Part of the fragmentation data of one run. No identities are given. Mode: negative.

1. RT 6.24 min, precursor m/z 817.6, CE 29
[537.5,100%]; [538.4,30%]; [539.4,11%]; [559.4,95%]; [560.4,31%]
[561.4,14%]; [815.6,18%]

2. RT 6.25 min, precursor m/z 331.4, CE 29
[313.3,100%]; [314.2,23%]; [331.3,24%]

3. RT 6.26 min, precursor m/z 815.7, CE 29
[537.4,78%]; [538.5,19%]; [559.4,100%]; [560.5,26%]

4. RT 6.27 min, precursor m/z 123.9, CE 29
[59.8,7%]; [61.7,53%]; [78.6,6%]; [79.7,48%]; [90.7,20%]
[103.8,4%]; [105.0,13%]; [123.8,100%]

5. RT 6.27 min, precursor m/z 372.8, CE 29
[255.5,7%]; [310.9,17%]; [328.0,13%]; [329.0,8%]; [331.4,7%]
[339.9,8%]; [341.5,100%]; [355.3,22%]; [359.4,41%]; [372.8,13%]

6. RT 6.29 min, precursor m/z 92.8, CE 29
[60.0,1%]; [60.9,1%]; [92.8,100%]

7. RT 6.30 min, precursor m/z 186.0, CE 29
[91.8,26%]; [92.9,19%]; [123.9,30%]; [124.9,28%]; [146.0,23%]
[146.9,44%]; [148.0,39%]; [165.8,58%]; [166.9,100%]; [168.0,55%]

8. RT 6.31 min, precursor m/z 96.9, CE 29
[52.7,3%]; [96.8,100%]

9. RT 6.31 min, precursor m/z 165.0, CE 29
[73.8,16%]; [100.8,13%]; [120.8,54%]; [132.9,23%]; [135.9,13%]
[137.0,39%]; [146.8,100%]; [148.1,14%]; [149.0,43%]; [164.9,22%]

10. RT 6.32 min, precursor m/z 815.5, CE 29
[537.3,90%]; [538.5,23%]; [559.3,100%]; [560.4,25%]

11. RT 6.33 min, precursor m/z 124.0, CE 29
[59.8,14%]; [61.6,100%]; [79.5,76%]; [90.9,5%]; [92.9,8%]
[96.8,6%]; [103.8,6%]; [104.8,20%]; [123.7,70%]

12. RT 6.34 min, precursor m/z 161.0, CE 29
[72.8,19%]; [88.8,16%]; [96.9,13%]; [100.8,21%]; [112.9,20%]
[116.1,16%]; [116.8,100%]; [130.9,49%]; [132.8,33%]; [161.0,16%]

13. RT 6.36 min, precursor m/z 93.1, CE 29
[60.0,1%]; [92.7,100%]

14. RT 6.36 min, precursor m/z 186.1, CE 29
[91.7,23%]; [92.9,17%]; [123.9,39%]; [124.9,41%]; [140.9,35%]
[147.0,55%]; [148.0,37%]; [165.8,36%]; [166.9,100%]; [167.9,50%]

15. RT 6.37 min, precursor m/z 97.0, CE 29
[52.8,2%]; [96.7,100%]

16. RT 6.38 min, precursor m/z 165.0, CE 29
[73.9,20%]; [74.9,20%]; [101.8,23%]; [120.9,29%]; [131.9,18%]
[132.9,33%]; [137.0,75%]; [146.9,100%]; [148.8,42%]; [164.9,32%]

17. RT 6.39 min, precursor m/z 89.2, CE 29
[87.9,13%]; [88.8,100%]

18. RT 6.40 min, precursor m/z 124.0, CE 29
[59.7,5%]; [60.7,6%]; [61.8,100%]; [79.6,78%]; [91.8,6%]
[92.9,5%]; [103.8,11%]; [104.8,32%]; [105.8,5%]; [123.8,33%]

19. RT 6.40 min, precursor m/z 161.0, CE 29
[72.7,26%]; [88.8,14%]; [96.8,14%]; [100.8,25%]; [112.9,17%]
[116.8,100%]; [131.0,51%]; [132.8,50%]; [142.9,15%]; [161.0,25%]

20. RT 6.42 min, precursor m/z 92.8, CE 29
[61.0,1%]; [73.5,1%]; [92.7,100%]

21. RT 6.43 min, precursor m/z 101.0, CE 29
[56.9,1%]; [81.9,2%]; [100.8,100%]

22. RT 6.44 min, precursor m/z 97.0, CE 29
[52.8,2%]; [96.6,100%]

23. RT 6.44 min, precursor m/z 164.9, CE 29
[73.9,31%]; [100.8,23%]; [101.8,53%]; [120.8,45%]; [133.0,27%]
[135.9,31%]; [137.0,86%]; [146.9,100%]; [149.0,58%]; [164.8,27%]

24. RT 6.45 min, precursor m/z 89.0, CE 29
[70.9,1%]; [88.8,100%]

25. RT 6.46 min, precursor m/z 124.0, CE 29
[61.7,100%]; [79.1,16%]; [79.8,62%]; [91.8,6%]; [92.8,5%]
[103.8,13%]; [104.9,27%]; [106.0,7%]; [123.9,28%]

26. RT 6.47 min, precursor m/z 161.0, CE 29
[58.7,10%]; [72.7,17%]; [88.8,10%]; [100.8,45%]; [112.8,17%]
[116.7,100%]; [130.8,45%]; [132.8,39%]; [142.9,14%]; [160.9,25%]

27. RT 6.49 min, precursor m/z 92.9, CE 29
[62.0,1%]; [90.9,1%]; [92.8,100%]

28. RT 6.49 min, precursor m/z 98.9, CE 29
[54.7,3%]; [98.8,100%]

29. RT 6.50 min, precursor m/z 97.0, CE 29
[52.7,2%]; [96.7,100%]

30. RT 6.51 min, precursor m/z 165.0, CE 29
[74.8,23%]; [100.9,27%]; [101.8,100%]; [102.8,24%]; [120.8,31%]
[132.9,20%]; [137.0,94%]; [146.9,98%]; [148.9,49%]; [164.9,21%]

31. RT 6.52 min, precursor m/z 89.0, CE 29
[87.9,16%]; [88.8,100%]

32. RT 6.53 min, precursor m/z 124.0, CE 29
[61.6,100%]; [78.4,4%]; [79.6,71%]; [91.8,8%]; [92.8,4%]
[103.8,10%]; [104.8,29%]; [123.7,30%]

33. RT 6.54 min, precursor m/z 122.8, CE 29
[58.8,2%]; [59.7,5%]; [60.9,1%]; [77.8,6%]; [94.9,1%]
[103.9,3%]; [104.9,4%]; [109.0,1%]; [120.8,1%]; [122.8,100%]

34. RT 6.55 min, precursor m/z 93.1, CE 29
[59.9,1%]; [75.0,1%]; [90.9,1%]; [92.7,100%]

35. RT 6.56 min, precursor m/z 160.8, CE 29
[72.7,17%]; [88.9,13%]; [96.8,10%]; [100.9,78%]; [112.8,14%]
[116.8,100%]; [130.9,54%]; [132.8,33%]; [143.1,11%]; [161.0,21%]

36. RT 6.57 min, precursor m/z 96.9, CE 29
[52.7,2%]; [96.7,100%]

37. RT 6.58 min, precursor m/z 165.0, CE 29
[73.9,18%]; [101.7,100%]; [102.9,19%]; [121.0,22%]; [132.9,18%]
[135.8,21%]; [136.9,62%]; [147.0,50%]; [148.9,33%]; [164.9,21%]

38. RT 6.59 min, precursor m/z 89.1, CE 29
[88.7,100%]

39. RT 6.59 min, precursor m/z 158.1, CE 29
[96.9,1%]; [98.9,1%]; [112.1,1%]; [113.0,2%]; [113.9,1%]
[115.0,1%]; [128.9,1%]; [138.9,2%]; [140.8,1%]; [158.1,100%]

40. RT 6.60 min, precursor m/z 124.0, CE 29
[61.8,100%]; [79.1,23%]; [79.8,59%]; [91.7,8%]; [92.8,5%]
[103.8,8%]; [105.0,21%]; [105.9,4%]; [123.8,32%]

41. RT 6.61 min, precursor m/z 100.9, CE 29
[81.8,3%]; [82.9,1%]; [100.7,100%]

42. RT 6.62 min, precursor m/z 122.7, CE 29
[59.0,3%]; [59.9,5%]; [77.6,6%]; [103.9,2%]; [105.0,6%]
[122.9,100%]

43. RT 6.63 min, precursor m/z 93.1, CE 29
[59.9,1%]; [72.6,1%]; [92.7,100%]

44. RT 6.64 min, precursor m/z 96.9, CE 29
[52.8,3%]; [96.7,100%]

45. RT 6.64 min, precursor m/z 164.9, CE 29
[73.9,21%]; [74.9,19%]; [101.7,87%]; [120.7,31%]; [133.0,27%]
[136.1,40%]; [136.9,100%]; [146.9,56%]; [148.9,47%]; [164.9,26%]

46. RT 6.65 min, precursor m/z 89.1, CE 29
[59.0,1%]; [88.8,100%]

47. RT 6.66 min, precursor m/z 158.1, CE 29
[112.7,2%]; [129.0,1%]; [138.9,1%]; [158.0,100%]

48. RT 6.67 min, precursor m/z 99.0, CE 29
[54.7,4%]; [98.8,100%]

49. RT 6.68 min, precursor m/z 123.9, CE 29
[61.7,100%]; [79.2,32%]; [79.9,47%]; [103.9,6%]; [104.9,11%]
[123.8,27%]

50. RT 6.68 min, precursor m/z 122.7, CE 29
[59.9,5%]; [77.9,6%]; [103.9,10%]; [104.9,6%]; [123.0,100%]

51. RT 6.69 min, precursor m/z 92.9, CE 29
[72.9,1%]; [73.7,1%]; [92.8,100%]

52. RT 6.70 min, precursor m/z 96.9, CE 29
[52.7,2%]; [96.7,100%]

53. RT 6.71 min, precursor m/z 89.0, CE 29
[87.8,10%]; [88.8,100%]

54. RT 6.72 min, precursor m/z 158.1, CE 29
[112.9,2%]; [138.9,1%]; [140.0,1%]; [141.1,1%]; [158.0,100%]

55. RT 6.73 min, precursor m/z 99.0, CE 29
[54.7,3%]; [98.8,100%]

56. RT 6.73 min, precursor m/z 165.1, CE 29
[73.8,33%]; [74.8,28%]; [101.9,100%]; [120.8,41%]; [132.9,26%]
[135.9,27%]; [136.9,98%]; [146.9,47%]; [148.7,54%]; [164.9,32%]

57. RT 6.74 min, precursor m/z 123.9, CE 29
[61.7,100%]; [79.5,76%]; [104.8,8%]; [123.8,32%]

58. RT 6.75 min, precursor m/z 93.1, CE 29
[61.0,1%]; [72.9,1%]; [92.7,100%]

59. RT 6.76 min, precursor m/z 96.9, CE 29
[52.7,3%]; [96.7,100%]

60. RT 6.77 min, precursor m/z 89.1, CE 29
[88.0,12%]; [88.8,100%]

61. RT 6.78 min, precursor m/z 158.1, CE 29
[111.0,1%]; [112.9,1%]; [113.9,1%]; [128.9,1%]; [139.0,1%]
[158.1,100%]

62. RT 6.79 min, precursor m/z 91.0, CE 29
[58.9,1%]; [70.9,1%]; [76.9,1%]; [90.8,100%]

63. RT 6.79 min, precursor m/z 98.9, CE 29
[54.6,3%]; [98.7,100%]

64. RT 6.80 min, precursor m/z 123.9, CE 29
[61.7,100%]; [79.0,20%]; [79.8,61%]; [91.8,4%]; [103.7,5%]
[104.9,12%]; [123.8,30%]

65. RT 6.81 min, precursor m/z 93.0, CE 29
[60.7,1%]; [73.1,1%]; [74.0,2%]; [92.8,100%]

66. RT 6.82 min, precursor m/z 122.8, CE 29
[59.8,7%]; [77.8,8%]; [93.9,2%]; [103.9,10%]; [104.8,11%]
[122.8,100%]

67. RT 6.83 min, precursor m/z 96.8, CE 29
[52.6,3%]; [96.7,100%]

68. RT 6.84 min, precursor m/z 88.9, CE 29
[87.8,9%]; [88.9,100%]

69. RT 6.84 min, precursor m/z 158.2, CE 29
[112.0,1%]; [112.8,2%]; [128.8,1%]; [138.8,1%]; [158.0,100%]

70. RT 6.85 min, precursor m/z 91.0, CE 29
[89.0,1%]; [90.8,100%]

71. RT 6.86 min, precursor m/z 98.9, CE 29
[54.8,4%]; [98.8,100%]

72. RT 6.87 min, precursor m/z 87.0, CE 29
[85.9,17%]; [86.7,100%]

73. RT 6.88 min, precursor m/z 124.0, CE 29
[61.7,100%]; [78.7,6%]; [79.7,81%]; [103.9,6%]; [105.0,10%]
[123.9,28%]

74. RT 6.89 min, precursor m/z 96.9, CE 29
[52.7,3%]; [96.8,100%]

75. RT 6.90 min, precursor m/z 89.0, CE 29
[88.7,100%]

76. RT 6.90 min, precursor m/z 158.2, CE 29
[113.0,2%]; [139.0,1%]; [158.1,100%]

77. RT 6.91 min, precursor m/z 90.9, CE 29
[73.0,1%]; [76.9,1%]; [88.8,1%]; [90.7,100%]

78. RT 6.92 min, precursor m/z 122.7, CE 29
[59.8,4%]; [77.7,16%]; [89.9,1%]; [92.9,1%]; [95.0,2%]
[102.0,1%]; [103.7,6%]; [104.9,11%]; [122.9,100%]

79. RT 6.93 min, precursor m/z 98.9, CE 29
[54.7,3%]; [98.8,100%]

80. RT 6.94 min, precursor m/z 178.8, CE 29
[134.1,7%]; [134.7,100%]; [143.0,6%]; [161.0,15%]

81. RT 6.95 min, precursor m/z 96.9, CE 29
[52.7,3%]; [96.7,100%]

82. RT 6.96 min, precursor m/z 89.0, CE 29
[88.0,9%]; [88.8,100%]

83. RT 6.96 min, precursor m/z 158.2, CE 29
[110.9,1%]; [112.8,2%]; [138.9,1%]; [141.0,1%]; [158.0,100%]

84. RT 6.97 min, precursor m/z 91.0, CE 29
[59.9,1%]; [61.1,1%]; [90.7,100%]

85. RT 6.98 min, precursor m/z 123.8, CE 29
[61.6,100%]; [79.6,83%]; [104.8,12%]; [123.9,27%]

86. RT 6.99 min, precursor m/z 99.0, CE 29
[54.7,3%]; [98.7,100%]

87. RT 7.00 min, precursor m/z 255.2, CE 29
[139.7,5%]; [193.2,9%]; [196.3,6%]; [209.5,6%]; [237.3,19%]
[238.4,6%]; [241.0,18%]; [243.0,5%]; [245.6,5%]; [255.2,100%]

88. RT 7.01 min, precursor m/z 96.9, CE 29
[52.7,4%]; [96.7,100%]

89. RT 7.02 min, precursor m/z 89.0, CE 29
[70.9,1%]; [88.8,100%]

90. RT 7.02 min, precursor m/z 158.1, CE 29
[96.9,1%]; [112.9,2%]; [128.9,1%]; [138.9,2%]; [158.0,100%]

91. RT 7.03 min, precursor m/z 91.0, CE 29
[58.7,1%]; [71.0,1%]; [88.9,2%]; [90.8,100%]

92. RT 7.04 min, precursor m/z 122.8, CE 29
[58.9,2%]; [77.6,2%]; [93.9,4%]; [94.9,2%]; [103.9,6%]
[104.8,5%]; [122.9,100%]

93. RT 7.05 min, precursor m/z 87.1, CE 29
[86.0,12%]; [86.7,100%]

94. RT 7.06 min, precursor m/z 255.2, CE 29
[210.1,4%]; [211.2,10%]; [212.1,4%]; [234.7,7%]; [237.2,34%]
[238.3,9%]; [240.7,7%]; [241.7,6%]; [245.9,7%]; [255.2,100%]

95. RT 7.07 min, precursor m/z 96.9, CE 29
[52.8,4%]; [96.7,100%]

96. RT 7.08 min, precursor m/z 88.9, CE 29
[58.9,1%]; [88.8,100%]

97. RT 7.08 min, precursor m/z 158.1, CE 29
[112.8,2%]; [129.0,1%]; [138.9,2%]; [158.0,100%]

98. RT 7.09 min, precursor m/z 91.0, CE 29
[89.0,1%]; [90.7,100%]

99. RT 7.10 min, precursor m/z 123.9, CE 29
[61.6,100%]; [79.1,20%]; [79.8,55%]; [123.8,32%]

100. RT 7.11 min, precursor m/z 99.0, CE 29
[54.7,3%]; [82.0,1%]; [98.6,100%]

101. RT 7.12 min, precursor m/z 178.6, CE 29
[133.9,8%]; [134.6,100%]; [161.0,17%]

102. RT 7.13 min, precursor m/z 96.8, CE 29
[52.7,4%]; [96.8,100%]

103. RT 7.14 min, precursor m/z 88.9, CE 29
[70.9,1%]; [88.7,100%]

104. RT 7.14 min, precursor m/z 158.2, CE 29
[96.9,1%]; [112.9,3%]; [114.0,1%]; [139.0,2%]; [139.9,1%]
[158.0,100%]

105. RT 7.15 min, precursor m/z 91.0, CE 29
[60.9,1%]; [70.8,1%]; [72.9,1%]; [88.8,1%]; [90.8,100%]

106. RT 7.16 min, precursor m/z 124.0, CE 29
[61.8,100%]; [79.6,68%]; [104.9,7%]; [123.9,24%]

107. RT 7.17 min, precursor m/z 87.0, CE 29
[86.0,17%]; [86.7,100%]

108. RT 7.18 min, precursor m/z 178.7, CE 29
[134.9,100%]; [143.0,4%]; [160.9,15%]; [179.1,4%]

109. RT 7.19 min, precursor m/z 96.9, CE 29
[52.7,3%]; [96.8,100%]

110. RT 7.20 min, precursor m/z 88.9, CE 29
[87.9,10%]; [88.8,100%]

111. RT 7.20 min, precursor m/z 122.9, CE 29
[58.5,3%]; [59.8,2%]; [77.7,3%]; [87.0,2%]; [93.9,1%]
[95.0,2%]; [103.9,5%]; [104.8,5%]; [122.8,100%]

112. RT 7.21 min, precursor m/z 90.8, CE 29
[71.9,1%]; [89.1,1%]; [90.8,100%]

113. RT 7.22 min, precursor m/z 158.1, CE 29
[96.9,1%]; [112.9,2%]; [114.0,1%]; [139.0,2%]; [140.9,1%]
[158.1,100%]

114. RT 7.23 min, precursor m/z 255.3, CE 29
[82.8,2%]; [202.8,3%]; [211.0,11%]; [212.2,2%]; [213.2,2%]
[231.1,3%]; [231.9,5%]; [237.2,26%]; [238.1,5%]; [255.4,100%]

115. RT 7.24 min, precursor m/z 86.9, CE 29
[85.9,16%]; [86.8,100%]

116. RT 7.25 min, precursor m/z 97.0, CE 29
[52.6,2%]; [96.7,100%]

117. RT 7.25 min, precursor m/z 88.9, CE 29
[87.9,11%]; [88.8,100%]

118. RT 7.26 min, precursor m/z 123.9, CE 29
[61.7,100%]; [79.6,83%]; [103.9,6%]; [104.9,9%]; [123.8,25%]

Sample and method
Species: Nicotiana tabacum
Preparation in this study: Lyophilized leaf (6 mg) extracted in methanol with recovery standards on a MicroLab STAR system; split for LC and GC. LC-MS on Thermo LTQ in positive and negative ion modes.
This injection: method: LC-MS negative ion mode, Thermo LTQ; material: leaf; strain: White Burley
Dataset: M-CMV infected Nicotiana tabacum
